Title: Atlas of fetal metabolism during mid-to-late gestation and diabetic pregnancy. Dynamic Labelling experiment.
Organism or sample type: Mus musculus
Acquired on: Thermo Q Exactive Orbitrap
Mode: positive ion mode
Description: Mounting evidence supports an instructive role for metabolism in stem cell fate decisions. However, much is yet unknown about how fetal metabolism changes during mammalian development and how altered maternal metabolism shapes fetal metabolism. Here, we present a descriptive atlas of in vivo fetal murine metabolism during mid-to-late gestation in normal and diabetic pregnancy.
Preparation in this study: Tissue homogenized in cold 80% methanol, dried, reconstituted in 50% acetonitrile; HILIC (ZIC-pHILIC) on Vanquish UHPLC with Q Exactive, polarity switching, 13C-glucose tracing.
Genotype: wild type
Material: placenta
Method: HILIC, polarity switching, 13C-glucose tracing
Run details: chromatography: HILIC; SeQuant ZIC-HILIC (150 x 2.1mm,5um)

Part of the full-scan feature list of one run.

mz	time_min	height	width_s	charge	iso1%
74.0234	11.89	7.0e3	32	-	-
401.2462	11.89	6.2e3	116	-	-
125.0596	11.89	6.1e3	70	-	-
151.0498	11.89	5.8e3	86	-	-
174.1234	11.95	4.5e4	16	-	-
130.0821	11.95	4.5e4	19	-	-
147.1041	11.95	3.4e4	20	-	-
402.1632	11.95	3.3e4	23	-	-
289.0526	11.95	2.7e4	20	-	-
273.0676	11.95	2.6e4	23	-	-
147.1217	11.95	2.1e4	23	-	-
130.0798	11.95	2.0e4	16	-	-
147.1015	11.95	1.8e4	20	-	-
347.0732	11.95	1.4e4	16	-	-
351.0446	11.95	1.2e4	19	-	-
113.0597	11.95	1.2e4	26	-	-
710.2176	11.95	1.1e4	29	-	-
139.0500	11.95	9.8e3	248	-	-
294.2054	11.95	9.6e3	52	-	-
170.0915	11.95	9.4e3	23	-	-
714.6406	11.95	8.8e3	26	-	-
416.0268	11.95	8.0e3	19	-	-
143.0813	11.95	7.9e3	280	-	-
215.1019	11.95	7.5e3	33	-	-
135.0802	11.95	7.5e3	73	-	-
212.0612	11.95	7.2e3	29	-	-
94.0654	11.95	6.7e3	463	-	-
267.0577	11.95	6.4e3	16	-	-
307.0501	11.95	6.3e3	19	-	-
130.0707	11.95	5.8e3	16	-	-
157.0857	11.95	5.7e3	53	-	-
152.1066	11.95	4.6e3	43	-	-
363.0453	12.00	2.5e4	29	-	-
385.0273	12.00	2.0e4	26	-	-
399.1554	12.00	1.5e4	26	-	-
189.0810	12.00	1.2e4	16	-	-
369.0551	12.00	1.2e4	23	-	-
389.0113	12.00	7.8e3	20	-	-
124.1120	12.00	6.4e3	86	-	-
231.0685	12.06	5.9e4	36	-	-
